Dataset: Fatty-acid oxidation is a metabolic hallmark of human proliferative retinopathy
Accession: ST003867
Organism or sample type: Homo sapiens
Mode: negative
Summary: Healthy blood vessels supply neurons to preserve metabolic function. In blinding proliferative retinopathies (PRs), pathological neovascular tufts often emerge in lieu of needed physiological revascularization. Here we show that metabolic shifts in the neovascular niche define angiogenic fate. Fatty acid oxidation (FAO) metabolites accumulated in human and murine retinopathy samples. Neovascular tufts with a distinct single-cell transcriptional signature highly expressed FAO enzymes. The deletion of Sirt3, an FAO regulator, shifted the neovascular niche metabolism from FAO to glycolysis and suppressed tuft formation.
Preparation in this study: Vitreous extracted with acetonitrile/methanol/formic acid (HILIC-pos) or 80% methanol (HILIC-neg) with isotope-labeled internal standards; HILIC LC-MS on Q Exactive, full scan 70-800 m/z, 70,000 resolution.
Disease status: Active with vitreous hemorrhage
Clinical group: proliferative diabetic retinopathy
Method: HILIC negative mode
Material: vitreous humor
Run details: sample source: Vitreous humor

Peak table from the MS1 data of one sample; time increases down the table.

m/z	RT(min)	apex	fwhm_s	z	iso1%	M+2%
153.017	1.82	7.7e5	1	-	-	-
264.160	1.83	2.2e5	5	-	-	-
141.001	1.83	1.5e5	8	-	-	-
255.144	1.84	1.8e5	9	-	-	-
125.024	1.84	1.1e6	5	-	-	-
107.035	1.84	8.7e5	1	-	-	-
153.017	1.84	7.6e5	2	-	-	-
98.036	1.84	2.1e5	9	-	-	-
109.996	1.84	1.5e5	2	-	-	-
95.014	1.84	1.5e6	3	-	-	-
114.028	1.85	1.1e6	1	-	-	-
242.052	1.86	1.1e6	29	-	-	-
144.038	1.86	7.7e5	5	-	-	-
309.171	1.86	2.6e5	4	-	-	-
130.087	1.86	1.3e5	2	-	-	-
202.120	1.86	1.4e5	7	-	-	-
125.024	1.87	1.2e6	2	-	-	-
164.058	1.87	2.7e5	5	-	-	-
101.020	1.88	1.3e5	2	-	-	-
83.014	1.89	9.9e5	5	-	-	-
179.048	1.89	5.7e5	6	-	-	-
125.024	1.89	1.5e6	1	-	-	-
128.047	1.89	1.6e5	1	-	-	-
153.017	1.91	7.6e5	2	-	-	-
181.075	1.91	1.5e5	4	-	-	-
120.038	1.92	1.2e6	5	-	-	-
564.345	1.92	3.0e5	5	-	-	-
101.934	1.92	1.8e5	1	-	-	-
283.041	1.92	1.4e5	2	-	-	-
163.061	1.92	1.7e5	1	-	-	-
99.045	1.93	4.7e5	8	-	-	-
113.028	1.93	3.0e5	3	-	-	-
73.018	1.93	1.5e5	2	-	-	-
71.050	1.93	1.4e5	2	-	-	-
83.014	1.93	1.2e6	3	-	-	-
113.027	1.94	4.1e5	4	-	-	-
163.113	1.95	1.6e5	3	-	-	-
179.072	1.95	1.3e5	4	-	-	-
242.176	1.95	5.9e5	19	-	-	-
161.053	1.96	1.9e5	6	-	-	-
179.067	1.97	4.1e5	8	-	-	-
442.209	1.97	2.3e5	9	-	-	-
214.079	1.98	3.5e5	4	-	-	-
194.057	1.98	1.4e5	5	-	-	-
129.019	1.98	1.4e5	2	-	-	-
115.040	1.99	8.3e5	16	-	-	-
97.029	1.99	8.3e5	16	-	-	-
517.159	1.99	2.9e5	7	-	-	-
117.019	1.99	1.7e5	5	-	-	-
113.020	1.99	2.8e5	4	-	-	-
323.044	1.99	2.2e5	1	-	-	-
228.160	1.99	2.2e5	3	-	-	-
126.028	1.99	1.9e5	4	-	-	-
360.123	1.99	1.3e6	14	1	30	-
179.050	1.99	8.6e5	6	-	-	-
321.081	1.99	4.3e5	14	-	-	-
564.133	1.99	3.4e5	9	-	-	-
88.012	1.99	2.3e5	7	-	-	-
435.297	1.99	2.3e5	6	-	-	-
153.017	2.00	8.6e5	11	-	-	-
171.028	2.00	3.7e5	17	-	-	-
369.110	2.00	3.1e5	2	-	-	-
201.038	2.00	4.6e5	21	-	-	-
103.029	2.00	2.6e5	5	-	-	-
217.038	2.00	1.9e5	13	-	-	-
299.098	2.01	6.2e5	15	-	-	-
265.148	2.01	2.4e5	3	-	-	-
381.102	2.02	2.3e5	2	-	-	-
173.009	2.02	1.8e5	2	-	-	-
528.998	2.02	1.4e5	7	-	-	-
225.062	2.02	8.1e5	18	-	-	-
133.051	2.02	1.9e5	2	-	-	-
167.002	2.02	1.5e5	4	-	-	-
83.014	2.02	1.7e6	6	1	8	-
269.088	2.02	9.7e5	19	-	-	-
261.059	2.02	8.1e5	18	-	-	-
221.012	2.02	5.6e5	15	-	-	-
81.035	2.02	4.2e5	15	-	-	-
73.018	2.02	1.9e5	3	-	-	-
384.069	2.03	1.4e6	12	1	19	-
433.297	2.03	1.8e5	3	-	-	-
211.109	2.03	1.8e5	3	-	-	-
264.160	2.03	1.5e5	2	-	-	-
298.990	2.04	2.9e5	12	-	-	-
407.436	2.04	1.5e5	8	-	-	-
305.082	2.04	1.4e5	5	-	-	-
132.038	2.04	6.0e5	14	-	-	-
121.039	2.04	3.9e5	14	-	-	-
595.138	2.04	1.8e5	3	-	-	-
73.029	2.05	1.3e6	16	-	-	-
99.009	2.05	3.5e5	15	-	-	-
547.168	2.05	2.7e5	7	-	-	-
270.091	2.05	1.7e5	4	-	-	-
216.036	2.05	1.4e6	23	1	16	34
240.081	2.05	7.2e5	14	1	23	-
99.045	2.05	6.3e5	8	-	-	-
148.991	2.05	6.1e5	19	-	-	-
86.033	2.05	4.3e5	12	-	-	-
91.029	2.06	6.2e5	14	-	-	-
221.067	2.06	5.1e5	10	-	-	-
563.130	2.06	1.2e6	10	-	-	-
179.049	2.06	1.0e6	7	-	-	-
75.009	2.06	3.9e5	17	-	-	-
114.031	2.06	3.8e5	5	-	-	-
479.053	2.06	3.7e5	7	-	-	-
463.328	2.06	2.8e5	5	-	-	-
385.061	2.06	2.3e5	2	-	-	-
239.040	2.06	1.7e5	2	-	-	-
325.185	2.06	1.4e5	6	-	-	-
113.027	2.06	3.8e5	2	-	-	-
163.050	2.06	3.7e5	14	-	-	-
96.017	2.06	2.3e5	9	-	-	-
143.039	2.06	2.0e5	5	-	-	-
87.045	2.07	8.4e5	14	-	-	-
239.023	2.07	5.1e5	16	-	-	-
113.029	2.07	3.1e5	2	-	-	-
72.993	2.07	2.8e5	11	-	-	-
100.156	2.07	2.4e5	17	-	-	-
311.169	2.07	1.5e5	5	-	-	-
133.039	2.07	1.4e5	3	-	-	-
178.979	2.07	1.4e5	9	-	-	-
714.365	2.07	1.3e5	16	-	-	-
309.171	2.07	2.5e5	9	-	-	-
103.040	2.07	1.6e5	3	-	-	-
403.072	2.08	2.6e5	2	-	-	-
441.123	2.08	1.5e5	4	-	-	-
280.979	2.09	1.7e5	3	-	-	-
368.109	2.09	1.1e6	18	-	-	-
97.004	2.09	2.4e5	6	-	-	-
293.176	2.09	2.3e5	9	-	-	-
119.039	2.09	2.3e5	2	-	-	-
101.028	2.09	2.3e5	3	-	-	-
327.182	2.09	1.4e5	3	-	-	-
129.056	2.09	1.3e5	1	-	-	-
419.087	2.09	1.4e5	3	-	-	-
108.996	2.10	1.6e6	2	-	-	-
79.650	2.10	2.6e5	17	-	-	-
153.188	2.10	2.3e5	17	-	-	-
212.089	2.10	2.2e5	2	-	-	-
311.099	2.10	1.7e5	4	-	-	-
101.021	2.10	1.7e5	3	-	-	-
145.014	2.10	1.6e5	2	-	-	-
243.049	2.10	1.5e5	3	-	-	-
194.082	2.10	3.8e5	13	-	-	-
355.107	2.10	1.5e5	2	-	-	-
129.137	2.10	1.3e5	16	-	-	-
217.038	2.11	2.2e5	2	-	-	-
99.749	2.11	1.4e5	6	-	-	-
84.017	2.11	1.3e5	3	-	-	-
179.050	2.12	5.4e5	2	-	-	-
105.019	2.12	4.0e5	14	-	-	-
89.027	2.12	3.5e5	4	-	-	-
212.092	2.12	1.6e5	14	-	-	-
212.067	2.12	6.0e5	4	-	-	-
108.996	2.13	1.7e6	2	-	-	-
103.004	2.13	1.7e5	4	-	-	-
255.144	2.14	1.6e5	5	-	-	-
84.009	2.15	2.0e5	7	-	-	-
212.061	2.15	2.2e5	11	-	-	-
137.036	2.16	2.1e5	14	-	-	-
243.049	2.16	1.9e5	8	-	-	-
212.065	2.16	6.9e5	24	-	-	-
245.066	2.16	2.8e5	9	-	-	-
154.947	2.16	5.5e5	3	-	-	-
244.059	2.16	1.6e5	5	-	-	-
76.970	2.17	8.7e5	6	-	-	-
347.075	2.17	1.3e5	6	-	-	-
85.030	2.18	1.2e6	1	-	-	-
238.039	2.19	1.3e5	7	-	-	-
205.160	2.19	1.8e5	21	-	-	-
153.031	2.20	1.7e6	10	1	8	-
105.989	2.20	1.3e5	7	-	-	-
158.912	2.20	4.5e5	20	-	-	-
148.991	2.20	3.2e5	4	-	-	-
123.012	2.20	7.5e5	7	-	-	-
183.041	2.20	1.8e5	7	-	-	-
328.040	2.22	1.3e5	5	-	-	-
265.044	2.22	1.3e5	3	-	-	-
142.020	2.23	6.9e5	6	-	-	-
119.017	2.23	6.5e5	3	-	-	-
86.000	2.23	5.6e5	13	-	-	-
212.086	2.23	6.0e5	17	-	-	-
202.986	2.23	1.6e5	16	-	-	-
257.046	2.23	2.5e5	18	-	-	-
101.024	2.24	1.7e6	1	-	-	-
141.001	2.25	1.4e5	4	-	-	-
95.980	2.26	1.9e5	7	-	-	-
275.054	2.26	1.6e5	5	-	-	-
123.012	2.26	8.8e5	4	-	-	-
130.087	2.26	4.1e5	2	-	-	-
341.109	2.27	3.1e5	26	-	-	-
175.051	2.27	1.8e5	4	-	-	-
175.035	2.27	1.8e5	9	-	-	-
90.986	2.28	9.3e5	10	-	-	-
100.934	2.28	6.7e5	4	-	-	-
155.002	2.29	5.5e5	13	-	-	-
181.010	2.29	1.3e5	11	-	-	-
175.051	2.31	2.0e5	3	-	-	-
123.012	2.32	8.8e5	3	-	-	-
400.092	2.32	1.5e5	9	-	-	-
146.082	2.33	6.0e5	2	-	-	-
129.019	2.33	1.6e5	1	-	-	-
146.966	2.33	1.6e5	12	-	-	-
131.091	2.34	4.2e5	2	-	-	-
123.012	2.34	7.7e5	2	-	-	-
109.996	2.34	2.6e5	15	-	-	-
175.051	2.34	2.1e5	3	-	-	-
175.037	2.35	1.7e5	3	-	-	-
286.046	2.35	1.4e5	11	-	-	-
158.119	2.35	1.4e5	6	-	-	-
343.125	2.35	1.4e5	7	-	-	-
130.062	2.36	1.5e5	2	-	-	-
76.970	2.36	1.6e6	8	-	-	-
155.002	2.36	5.7e5	1	-	-	-
86.000	2.36	5.3e5	39	-	-	-
365.110	2.36	1.4e5	15	-	-	-
299.063	2.37	4.2e5	40	-	-	-
129.019	2.37	2.1e5	2	-	-	-
188.978	2.37	1.7e5	19	-	-	-
312.987	2.37	1.6e5	7	-	-	-
260.956	2.37	1.4e5	16	-	-	-
292.891	2.37	1.6e5	11	-	-	-
168.963	2.38	1.5e6	25	-	-	-
142.020	2.38	6.4e5	18	-	-	-
175.051	2.38	2.0e5	3	-	-	-
330.998	2.38	1.9e5	13	-	-	-
182.979	2.38	1.4e5	14	-	-	-
383.120	2.38	1.3e5	10	-	-	-
131.091	2.38	1.4e6	2	-	-	-
113.024	2.38	8.4e5	8	-	-	-
188.970	2.38	7.3e5	41	-	-	-
123.012	2.39	7.7e5	22	-	-	-
175.036	2.39	2.1e5	10	-	-	-
141.001	2.39	1.4e5	4	-	-	-
119.017	2.40	7.2e5	13	-	-	-
345.014	2.40	1.8e5	14	-	-	-
267.036	2.40	5.0e5	41	-	-	-
144.103	2.40	3.1e5	5	-	-	-
212.067	2.41	7.3e5	20	-	-	-
121.030	2.41	2.7e5	7	-	-	-
175.051	2.41	1.9e5	3	-	-	-
88.040	2.41	9.9e5	3	-	-	-
130.082	2.42	2.9e5	3	-	-	-
130.079	2.43	1.3e5	6	-	-	-
90.986	2.43	8.1e5	28	-	-	-
377.086	2.43	5.1e5	15	1	14	30
229.058	2.43	3.7e5	6	-	-	-
404.105	2.43	2.7e5	15	1	11	-
261.059	2.43	2.3e5	15	-	-	-
169.963	2.43	1.6e5	3	-	-	-
88.040	2.44	1.7e6	2	-	-	-
147.086	2.44	2.2e5	3	-	-	-
179.048	2.44	1.5e5	2	-	-	-
225.062	2.45	2.5e5	11	-	-	-
227.202	2.45	1.3e5	18	-	-	-
130.062	2.46	1.1e6	3	-	-	-
326.146	2.46	3.8e5	6	1	12	-
358.154	2.46	1.7e5	4	-	-	-
287.044	2.46	1.4e5	17	-	-	-
76.970	2.47	1.4e6	3	-	-	-
212.083	2.47	3.8e5	2	-	-	-
175.035	2.47	2.0e5	5	-	-	-
128.072	2.47	1.4e5	3	-	-	-
170.080	2.47	1.4e5	7	-	-	-
294.094	2.48	1.4e5	5	-	-	-
240.081	2.48	7.2e5	11	-	-	-
318.068	2.48	4.3e5	7	-	-	-
283.164	2.48	4.1e5	4	1	23	-
239.023	2.48	3.1e5	14	-	-	-
343.163	2.48	2.6e5	7	-	-	-
226.075	2.48	2.2e5	8	-	-	-
161.046	2.48	1.3e6	11	-	-	-
71.014	2.48	3.9e5	8	-	-	-
198.075	2.48	1.4e5	4	-	-	-
356.175	2.49	1.0e6	9	1	18	-
304.053	2.49	7.5e5	9	1	11	-
283.139	2.49	3.2e5	8	-	-	-
293.176	2.49	2.1e5	18	-	-	-
157.033	2.49	2.1e5	4	-	-	-
342.159	2.49	1.5e6	9	-	-	-
184.095	2.49	2.7e5	7	-	-	-
227.202	2.49	1.4e5	3	-	-	-
472.179	2.50	2.2e5	8	-	-	-
180.060	2.51	1.5e6	12	1	20	-
76.970	2.52	1.5e6	2	-	-	-
212.067	2.52	9.3e5	4	-	-	-
130.092	2.52	4.7e5	4	-	-	-
310.126	2.52	1.5e5	8	-	-	-
221.012	2.52	5.4e5	12	-	-	-
179.048	2.52	1.5e5	4	-	-	-
141.001	2.52	1.5e5	10	-	-	-
359.120	2.53	1.8e5	9	-	-	-
110.993	2.54	1.7e5	9	-	-	-
212.089	2.55	1.4e6	1	-	-	-
212.067	2.55	1.2e6	2	-	-	-
175.037	2.55	2.1e5	2	-	-	-
195.114	2.55	1.7e5	2	-	-	-
179.048	2.55	1.6e5	3	-	-	-
241.082	2.55	1.6e5	8	-	-	-
286.105	2.55	1.4e5	2	-	-	-
76.970	2.55	1.6e6	2	-	-	-
152.044	2.55	3.8e5	9	-	-	-
212.084	2.56	5.4e5	9	-	-	-
468.286	2.56	1.4e5	1	-	-	-
116.072	2.57	7.1e5	2	-	-	-
85.029	2.57	1.4e5	2	-	-	-
283.114	2.57	6.6e5	6	-	-	-
249.977	2.57	2.9e5	57	-	-	-
175.035	2.57	2.3e5	4	-	-	-
175.051	2.57	2.0e5	6	-	-	-
286.046	2.57	1.5e5	10	-	-	-
130.093	2.58	3.0e5	3	-	-	-
175.051	2.58	2.4e5	10	-	-	-
109.996	2.59	2.3e5	18	-	-	-
485.279	2.59	1.4e5	3	-	-	-
175.035	2.59	2.1e5	3	-	-	-
112.052	2.59	1.6e5	8	-	-	-
215.040	2.59	1.3e5	2	-	-	-
469.285	2.60	1.4e5	3	1	15	-
212.067	2.60	8.6e5	2	-	-	-
76.970	2.62	1.7e6	3	-	-	-
187.977	2.62	1.5e5	20	-	-	-
441.253	2.63	2.5e5	3	1	36	-
187.973	2.64	1.1e6	41	-	-	-
100.934	2.64	5.0e5	2	-	-	-
197.032	2.64	4.2e5	23	-	-	-
71.014	2.64	2.6e5	11	-	-	-
175.051	2.65	2.1e5	7	-	-	-
425.258	2.65	2.2e5	3	-	-	-
473.283	2.65	1.8e5	4	1	32	-
76.970	2.66	1.5e6	6	-	-	-
173.958	2.66	1.5e6	38	1	16	5
168.963	2.66	1.3e6	17	-	-	-
246.940	2.66	6.1e5	37	-	-	-
232.979	2.66	4.7e5	38	-	-	-
156.944	2.66	2.7e5	20	-	-	-
130.944	2.66	2.4e5	11	-	-	-
175.036	2.66	2.2e5	8	-	-	-
233.924	2.66	2.2e5	20	-	-	-
132.996	2.66	1.4e5	3	-	-	-
310.902	2.66	1.4e5	9	-	-	-
144.067	2.66	6.6e5	4	-	-	-
253.021	2.66	1.3e6	39	-	-	-
155.947	2.67	4.3e5	38	-	-	-
292.891	2.67	1.9e5	12	-	-	-
285.047	2.67	1.7e6	40	1	7	-
232.925	2.67	1.3e6	34	-	-	-
177.040	2.67	1.1e6	32	-	-	-
397.227	2.67	6.5e5	3	1	21	-
116.067	2.67	2.5e5	4	-	-	-
411.243	2.67	1.4e5	4	-	-	-
171.139	2.67	1.3e5	10	-	-	-
144.067	2.68	6.7e5	3	1	5	-
100.934	2.68	6.0e5	24	-	-	-
175.051	2.68	2.2e5	4	-	-	-
105.989	2.68	1.6e5	13	-	-	-
155.002	2.69	6.3e5	19	-	-	-
381.232	2.69	5.0e5	3	-	-	-
180.053	2.69	2.1e5	5	-	-	-
234.921	2.69	1.6e5	8	-	-	-
209.073	2.69	1.4e5	15	-	-	-
116.067	2.70	5.0e5	2	-	-	-
125.018	2.70	2.5e5	8	-	-	-
208.935	2.70	2.2e5	13	-	-	-
220.119	2.70	5.7e5	11	-	-	-
118.076	2.70	4.0e5	6	-	-	-
354.204	2.70	2.3e5	3	-	-	-
274.060	2.71	3.1e5	11	-	-	-
286.105	2.71	1.7e5	8	-	-	-
351.221	2.71	1.7e5	3	-	-	-
130.944	2.71	2.5e5	14	-	-	-
280.078	2.71	1.8e5	8	-	-	-
198.065	2.71	1.3e5	6	-	-	-
247.041	2.72	6.7e5	34	-	-	-
117.069	2.72	4.1e5	6	-	-	-
212.061	2.72	3.2e5	7	-	-	-
249.038	2.72	2.9e5	19	-	-	-
287.044	2.72	1.5e5	16	-	-	-
95.980	2.72	2.0e5	32	-	-	-
395.144	2.72	1.8e5	4	-	-	-
96.977	2.72	1.4e5	9	-	-	-
238.067	2.72	1.3e5	6	-	-	-
342.159	2.73	1.5e6	6	1	14	-
353.201	2.73	1.3e6	3	-	-	-
141.011	2.73	1.3e5	9	-	-	-
290.037	2.73	1.0e6	6	-	-	-
304.053	2.73	4.5e5	7	-	-	-
367.216	2.73	2.2e5	4	-	-	-
337.206	2.73	9.7e5	3	1	21	-
156.064	2.73	2.2e5	5	-	-	-
154.062	2.73	1.9e5	7	-	-	-
356.175	2.73	1.8e5	6	-	-	-
140.047	2.73	1.7e5	5	-	-	-
255.133	2.74	7.0e5	5	-	-	-
155.002	2.74	5.7e5	5	-	-	-
170.080	2.74	4.2e5	6	-	-	-
73.089	2.74	2.6e5	4	-	-	-
127.051	2.74	1.6e5	7	-	-	-
296.135	2.75	5.2e5	8	-	-	-
175.037	2.75	2.6e5	2	-	-	-
